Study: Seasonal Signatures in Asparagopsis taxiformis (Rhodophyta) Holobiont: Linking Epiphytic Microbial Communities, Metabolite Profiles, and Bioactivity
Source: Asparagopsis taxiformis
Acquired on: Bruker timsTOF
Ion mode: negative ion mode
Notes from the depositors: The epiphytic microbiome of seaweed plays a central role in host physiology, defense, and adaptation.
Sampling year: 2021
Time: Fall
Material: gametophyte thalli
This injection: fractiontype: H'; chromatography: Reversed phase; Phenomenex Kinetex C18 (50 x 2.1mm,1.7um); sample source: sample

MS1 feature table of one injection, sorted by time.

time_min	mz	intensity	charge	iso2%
11.01	718.6603	1.9e3	2	-
11.01	718.8955	1.8e3	-	-
11.01	719.8453	1.8e3	-	-
11.01	839.4990	1.8e3	-	-
11.01	618.2825	1.7e3	-	-
11.01	779.5733	1.7e3	-	-
11.01	697.4081	1.6e3	-	-
11.01	511.2601	1.4e3	-	-
11.04	174.8410	2.7e3	-	-
11.04	621.4824	2.4e3	-	-
11.04	644.5755	2.3e3	-	-
11.04	807.4817	2.3e3	-	-
11.04	187.8769	2.2e3	-	-
11.04	787.5548	2.1e3	-	-
11.04	669.6038	2.1e3	-	-
11.04	633.2868	2.1e3	-	-
11.04	253.0932	2.1e3	-	-
11.04	966.4483	2.0e3	-	-
11.04	732.3298	1.9e3	-	-
11.04	601.3547	1.4e3	-	-
11.07	580.3044	2.6e3	-	-
11.07	931.4758	2.6e3	-	-
11.07	343.2678	1.7e3	-	-
11.07	141.0172	1.5e3	-	-
11.10	614.3578	2.8e3	-	-
11.10	383.1746	2.7e3	-	-
11.10	421.1486	1.7e3	-	-
11.13	118.9270	2.7e3	-	-
11.15	226.8343	1.4e3	-	-
11.18	955.4163	2.9e3	1	-
11.18	873.5038	1.6e3	-	-
11.20	126.9219	2.3e3	-	-
11.20	883.4782	1.4e3	-	-
11.23	127.0014	2.5e3	-	-
11.23	302.9875	2.4e3	-	-
11.23	818.5651	1.5e3	-	-
11.24	254.9864	1.4e3	-	-
11.24	1141.5167	1.4e3	-	-
11.30	115.9206	1.2e3	-	-
11.37	666.3012	2.0e3	-	-
11.39	405.0363	2.4e3	-	-
11.39	556.3011	2.1e3	-	-
11.39	899.5724	1.8e3	-	-
11.39	332.2963	1.8e3	-	-
11.39	703.2983	1.7e3	-	-
11.39	305.0032	1.3e3	-	-
11.41	680.3172	2.0e3	-	-
11.41	298.2383	1.8e3	-	-
11.43	529.4625	2.7e3	-	-
11.57	674.2870	1.2e3	-	-
11.60	161.1003	1.5e3	-	-
11.62	156.9432	1.7e3	-	-
11.64	176.9493	2.9e3	-	-
11.64	234.9207	1.2e3	-	-
11.68	100.9679	2.3e3	-	-
11.68	174.9539	1.6e3	-	-
11.70	320.8811	2.3e3	-	-
11.70	298.8791	2.3e3	-	-
11.70	316.8894	2.2e3	-	-
11.70	382.8400	2.1e3	-	-
11.70	374.8600	2.1e3	-	-
11.72	239.9117	2.6e3	-	-
11.72	300.8745	2.0e3	-	-
11.74	198.8971	2.5e3	-	-
11.74	314.8935	1.8e3	-	-
11.74	384.8355	1.6e3	-	-
11.74	525.2121	1.4e3	-	-
11.76	135.8946	1.7e3	-	-
11.78	158.9388	2.2e3	-	-
11.78	354.8556	2.1e3	-	-
11.81	188.9056	2.1e3	-	-
11.81	134.9731	1.8e3	-	-
11.81	274.8795	1.6e3	-	-
11.86	119.9467	1.1e3	-	-
11.88	180.9263	2.1e3	-	-
11.90	116.9725	1.5e3	-	-
11.94	288.8887	1.4e3	-	-
11.96	248.8953	1.4e3	-	-
12.00	237.8716	1.5e3	-	-
12.03	498.8198	1.4e3	-	-
12.05	162.8935	1.8e3	-	-
12.05	115.9207	1.5e3	-	-
12.07	176.8956	2.8e3	-	-
12.07	240.8708	2.4e3	-	-
12.07	196.9028	2.2e3	-	-
12.07	166.9576	2.1e3	-	-
12.07	284.8675	1.9e3	-	-
12.07	238.8699	1.7e3	-	-
12.09	456.8034	1.4e3	-	-
12.11	685.7767	2.5e3	-	-
12.11	362.8909	1.7e3	-	-
12.11	746.7457	1.5e3	-	-
12.11	534.8189	1.5e3	-	-
12.11	322.8973	1.3e3	-	-
12.13	416.8997	2.8e3	-	-
12.13	310.9350	2.5e3	-	-
12.13	522.8063	2.4e3	-	-
12.13	540.8217	2.0e3	-	-
12.13	373.8854	1.9e3	-	-
12.13	414.8650	1.3e3	-	-
12.15	640.7818	2.9e3	-	-
12.15	226.8304	2.7e3	-	-
12.15	930.6885	2.2e3	-	-
12.15	428.8580	2.0e3	-	-
12.15	758.7529	1.3e3	-	-
12.17	246.9427	2.0e3	-	-
12.17	138.9105	2.0e3	-	-
12.17	652.7890	1.9e3	-	-
12.17	381.8759	1.7e3	-	-
12.17	646.7864	1.6e3	-	-
12.17	567.8032	1.2e3	-	-
12.17	613.7993	1.2e3	-	-
12.19	375.8556	2.4e3	-	-
12.19	355.8737	2.2e3	-	-
12.19	620.7858	2.0e3	-	-
12.19	673.7668	1.7e3	-	-
12.19	693.7643	1.5e3	-	-
12.19	626.7906	1.5e3	-	-
12.19	395.8511	1.5e3	-	-
12.19	734.7353	1.5e3	-	-
12.19	679.7732	1.4e3	-	-
12.19	732.7536	1.3e3	-	-
12.21	417.8616	2.7e3	-	-
12.21	628.7713	2.3e3	-	-
12.21	726.7485	1.7e3	-	-
12.21	662.7678	1.4e3	-	-
12.22	270.9428	2.4e3	-	-
12.22	482.8715	2.2e3	-	-
12.22	840.6991	1.7e3	-	-
12.22	771.7441	1.4e3	-	-
12.24	587.7990	2.4e3	-	-
12.24	562.8005	2.1e3	-	-
12.24	350.8398	1.7e3	-	-
12.24	738.7583	1.7e3	-	-
12.24	390.8315	1.6e3	-	-
12.24	608.7913	1.4e3	-	-
12.24	192.9116	1.4e3	-	-
12.24	470.8410	1.3e3	-	-
12.26	244.8751	2.8e3	-	-
12.26	178.9030	1.8e3	-	-
12.26	556.7987	1.2e3	-	-
12.27	641.7782	2.1e3	-	-
12.27	555.8088	1.9e3	-	-
12.27	474.8482	1.9e3	-	-
12.27	178.9632	1.5e3	-	-
12.27	184.9680	1.4e3	-	-
12.29	670.7561	2.1e3	-	-
12.29	385.8714	1.4e3	-	-
12.29	588.7955	1.4e3	-	-
12.31	376.8661	1.8e3	-	-
12.31	328.8896	1.5e3	-	-
12.31	694.7591	1.3e3	-	-
12.31	410.8635	1.3e3	-	-
12.33	564.7916	2.2e3	-	-
12.33	429.8476	1.6e3	-	-
12.33	604.7829	1.2e3	-	-
12.34	323.8838	1.6e3	-	-
12.34	364.8774	1.6e3	-	-
12.34	142.9962	1.6e3	-	-
12.34	482.8308	1.4e3	-	-
12.36	449.8445	2.1e3	-	-
12.36	402.8680	2.0e3	-	-
12.36	348.8896	1.6e3	-	-
12.36	638.7722	1.4e3	-	-
12.38	458.8276	2.7e3	-	-
12.38	476.8369	2.5e3	-	-
12.38	393.8586	1.3e3	-	-
12.39	396.8621	2.4e3	-	-
12.41	492.8125	1.4e3	-	-
12.43	446.8414	1.5e3	-	-
12.43	394.8508	1.2e3	-	-
12.45	204.9708	1.7e3	-	-
12.46	452.8186	1.4e3	-	-
12.48	470.8312	1.3e3	-	-
12.50	304.9013	2.1e3	-	-
12.51	198.9368	1.8e3	-	-
12.55	472.8189	1.3e3	-	-
12.57	330.8802	2.7e3	-	-
12.57	388.8391	1.5e3	-	-
12.57	386.8471	1.1e3	-	-
12.58	158.9440	2.2e3	-	-
12.63	340.8774	1.7e3	-	-
12.74	472.8190	1.3e3	-	-
12.75	300.8850	1.8e3	-	-
12.77	260.8925	2.8e3	-	-
12.82	300.8678	1.4e3	-	-
12.84	198.9183	1.9e3	-	-
12.89	420.8261	1.5e3	-	-
12.91	174.9473	1.5e3	-	-
12.93	362.8399	1.3e3	-	-
12.94	442.8080	1.2e3	-	-
12.96	256.9023	1.8e3	-	-
12.96	172.9580	1.4e3	-	-
12.99	340.8587	1.6e3	-	-
13.03	220.9000	2.0e3	-	-
13.08	318.8771	1.9e3	-	-
13.15	420.8249	1.5e3	-	-
13.15	172.9578	1.3e3	-	-
13.23	201.0256	2.2e3	-	-
13.23	217.0032	1.6e3	-	-
